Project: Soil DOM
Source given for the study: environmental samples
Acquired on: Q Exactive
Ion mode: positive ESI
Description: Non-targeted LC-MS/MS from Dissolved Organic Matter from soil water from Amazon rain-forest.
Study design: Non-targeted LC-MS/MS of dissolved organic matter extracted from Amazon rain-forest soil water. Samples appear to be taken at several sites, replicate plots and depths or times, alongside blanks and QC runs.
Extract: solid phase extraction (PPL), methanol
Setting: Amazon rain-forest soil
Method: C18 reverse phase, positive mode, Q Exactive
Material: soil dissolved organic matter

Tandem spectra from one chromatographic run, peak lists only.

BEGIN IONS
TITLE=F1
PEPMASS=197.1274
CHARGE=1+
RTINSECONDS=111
81.0696 30
100.0388 100
180.1010 52
197.1273 44
END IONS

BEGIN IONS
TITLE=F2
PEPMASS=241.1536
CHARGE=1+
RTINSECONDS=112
83.0488 3
84.0803 2
96.0804 6
110.0596 24
111.0435 26
114.0908 32
122.0592 3
128.0697 2
131.1169 4
178.1216 6
188.1066 2
194.1169 7
196.1317 2
206.1167 37
223.1067 3
223.1430 48
224.1263 9
241.1534 100
END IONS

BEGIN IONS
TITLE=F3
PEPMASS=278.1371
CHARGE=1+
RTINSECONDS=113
107.0725 11
108.0803 1
120.0802 4
121.0882 1
192.1013 1
234.1479 16
250.1422 1
260.1260 3
278.1373 100
END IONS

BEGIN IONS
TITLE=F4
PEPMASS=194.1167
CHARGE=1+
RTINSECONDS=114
91.0539 3
107.0488 3
135.0435 43
149.0592 6
152.0699 1
176.0336 2
176.0698 3
176.1060 5
194.1167 100
END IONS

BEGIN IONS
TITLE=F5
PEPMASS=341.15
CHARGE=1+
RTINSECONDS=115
152.0701 6
160.0752 3
267.1475 3
295.1425 100
296.0984 9
297.1226 3
323.0685 3
323.1317 8
324.1078 7
341.1478 82
END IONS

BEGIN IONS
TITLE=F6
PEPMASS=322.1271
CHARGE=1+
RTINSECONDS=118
107.0725 13
108.0803 9
120.0803 5
167.0695 6
176.1060 5
192.1010 45
199.0960 3
202.0851 9
216.1380 2
220.0957 7
234.1483 9
246.1473 5
260.1265 15
276.1215 31
278.1372 75
304.1201 4
322.1276 100
END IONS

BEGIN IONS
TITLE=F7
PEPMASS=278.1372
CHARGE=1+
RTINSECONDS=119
107.0725 11
108.0800 1
120.0803 4
121.0881 2
192.1016 1
216.1363 1
234.1478 16
250.1418 1
260.1270 2
278.1374 100
END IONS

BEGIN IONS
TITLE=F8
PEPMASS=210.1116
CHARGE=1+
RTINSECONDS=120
87.0438 3
165.0540 100
192.1008 4
210.1110 40
END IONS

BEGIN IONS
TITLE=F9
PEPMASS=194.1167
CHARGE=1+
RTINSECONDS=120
91.0537 1
107.0486 4
135.0434 43
148.0748 1
148.1113 2
149.0590 10
176.0697 4
176.1062 6
194.1166 100
END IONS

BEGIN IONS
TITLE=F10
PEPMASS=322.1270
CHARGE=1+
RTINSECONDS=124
107.0724 5
108.0803 12
120.0802 3
121.0879 2
176.1061 4
192.1011 7
202.0852 13
216.1376 2
220.0959 8
232.1327 2
234.1472 3
246.1482 3
260.1266 14
276.1215 39
278.1371 14
304.1193 4
304.1517 3
322.1273 100
END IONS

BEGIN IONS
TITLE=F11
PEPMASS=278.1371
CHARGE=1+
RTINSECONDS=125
107.0725 11
108.0804 1
120.0802 5
121.0880 2
192.1007 1
216.1374 1
234.1478 14
260.1267 2
278.1373 100
END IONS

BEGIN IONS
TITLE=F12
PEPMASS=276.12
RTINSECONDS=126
107.0725 8
131.0724 32
146.0958 48
190.0856 2
191.0932 64
202.0849 3
217.1088 2
232.1320 7
276.1216 100
END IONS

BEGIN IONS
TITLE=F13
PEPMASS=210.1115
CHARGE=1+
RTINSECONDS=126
87.0438 6
165.0540 100
210.1112 35
END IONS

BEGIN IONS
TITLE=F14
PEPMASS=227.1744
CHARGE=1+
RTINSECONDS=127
79.0540 2
96.0804 20
97.0642 1
113.1068 4
114.0908 13
115.0749 1
199.1188 1
209.1639 23
227.1744 100
END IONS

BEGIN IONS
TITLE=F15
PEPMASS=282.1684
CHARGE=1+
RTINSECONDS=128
137.0595 1
138.0547 1
164.1059 2
166.0853 7
168.0651 3
201.1266 1
222.0745 1
222.1101 1
222.1484 3
224.1274 14
236.1638 1
237.1233 1
246.1111 2
246.1480 3
247.1322 2
264.1297 4
264.1584 12
282.1689 100
END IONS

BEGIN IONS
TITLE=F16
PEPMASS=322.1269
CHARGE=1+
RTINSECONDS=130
107.0724 5
108.0802 11
120.0803 3
121.0640 6
174.0908 2
176.1063 6
192.1015 4
202.0854 21
220.0959 10
242.1167 2
246.1481 3
260.1268 12
276.1214 45
278.1370 8
304.0828 3
304.1207 4
304.1555 6
322.1274 100
END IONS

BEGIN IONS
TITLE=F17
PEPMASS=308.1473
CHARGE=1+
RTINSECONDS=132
84.0444 1
97.0642 1
99.0433 1
107.0725 5
120.0802 2
138.0543 1
148.1324 2
152.0702 1
167.0686 1
246.1483 1
248.1268 1
262.1422 11
263.1015 1
264.1212 4
290.1060 2
290.1376 9
291.0974 1
308.1481 100
END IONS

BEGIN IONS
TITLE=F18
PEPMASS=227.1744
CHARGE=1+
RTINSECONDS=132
79.0540 2
96.0803 20
97.0645 1
113.1068 3
114.0908 13
199.1175 1
209.1639 25
227.1744 100
END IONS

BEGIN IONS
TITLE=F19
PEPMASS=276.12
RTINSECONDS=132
107.0724 5
108.0804 2
131.0723 23
146.0957 36
172.1113 1
190.0855 2
191.0932 43
202.0852 5
217.1091 5
232.1319 8
258.1696 2
276.1218 100
END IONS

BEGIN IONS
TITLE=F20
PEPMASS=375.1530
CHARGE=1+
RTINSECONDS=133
144.0802 4
158.0594 1
160.0748 1
162.0537 1
172.0751 3
188.0697 2
293.1267 1
295.1421 1
313.1153 4
313.1525 5
339.1322 7
340.1060 1
343.1288 3
357.1044 2
357.1432 25
357.1769 2
358.1038 4
375.1547 100
END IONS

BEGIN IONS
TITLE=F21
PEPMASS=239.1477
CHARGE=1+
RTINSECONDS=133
89.0594 100
107.0698 3
133.0853 42
177.1119 4
221.1274 3
END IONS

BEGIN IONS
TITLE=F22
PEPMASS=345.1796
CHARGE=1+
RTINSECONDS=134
123.0799 3
160.0750 7
177.1017 3
284.1624 10
299.1376 4
309.1580 4
327.1332 9
327.1685 100
345.1795 94
END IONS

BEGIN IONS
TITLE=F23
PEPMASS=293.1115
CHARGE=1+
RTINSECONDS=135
132.0672 1
158.0466 1
188.0686 1
231.0763 1
233.0912 1
233.1274 1
247.1447 1
249.1222 6
275.1013 12
275.1375 2
293.1117 100
END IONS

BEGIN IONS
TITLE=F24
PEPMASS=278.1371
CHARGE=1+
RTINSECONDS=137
107.0724 13
108.0802 1
120.0801 5
121.0879 2
192.1008 1
234.1476 17
260.1265 2
278.1370 100
END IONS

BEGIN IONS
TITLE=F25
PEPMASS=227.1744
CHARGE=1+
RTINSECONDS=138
79.0541 2
96.0803 20
97.0645 1
113.1068 4
114.0908 14
115.0747 1
209.1639 23
227.1744 100
END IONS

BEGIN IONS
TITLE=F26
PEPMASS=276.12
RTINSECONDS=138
107.0725 5
131.0724 24
146.0957 39
172.1114 2
190.0851 2
191.0932 51
202.0853 10
216.1016 2
217.1089 10
232.1324 5
276.1215 100
END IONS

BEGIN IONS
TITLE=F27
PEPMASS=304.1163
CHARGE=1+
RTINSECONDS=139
107.0724 2
144.0799 2
146.0957 2
174.0906 32
176.1062 2
200.0696 5
202.0854 11
216.1379 2
218.0804 27
220.0964 3
242.1159 3
260.1266 4
269.1003 2
286.1439 2
304.1165 100
END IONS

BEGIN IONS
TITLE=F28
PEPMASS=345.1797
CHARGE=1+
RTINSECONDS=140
160.0748 6
284.1631 10
298.1414 3
309.1580 6
327.1335 9
327.1686 100
345.1797 80
END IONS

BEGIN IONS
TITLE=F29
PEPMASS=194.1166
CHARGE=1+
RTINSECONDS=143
135.0434 30
149.0591 96
176.0699 3
194.1167 100
END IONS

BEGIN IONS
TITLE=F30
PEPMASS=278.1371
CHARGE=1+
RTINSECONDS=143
107.0723 16
108.0802 1
120.0801 4
121.0879 2
192.1008 2
234.1476 38
260.1258 1
278.1370 100
END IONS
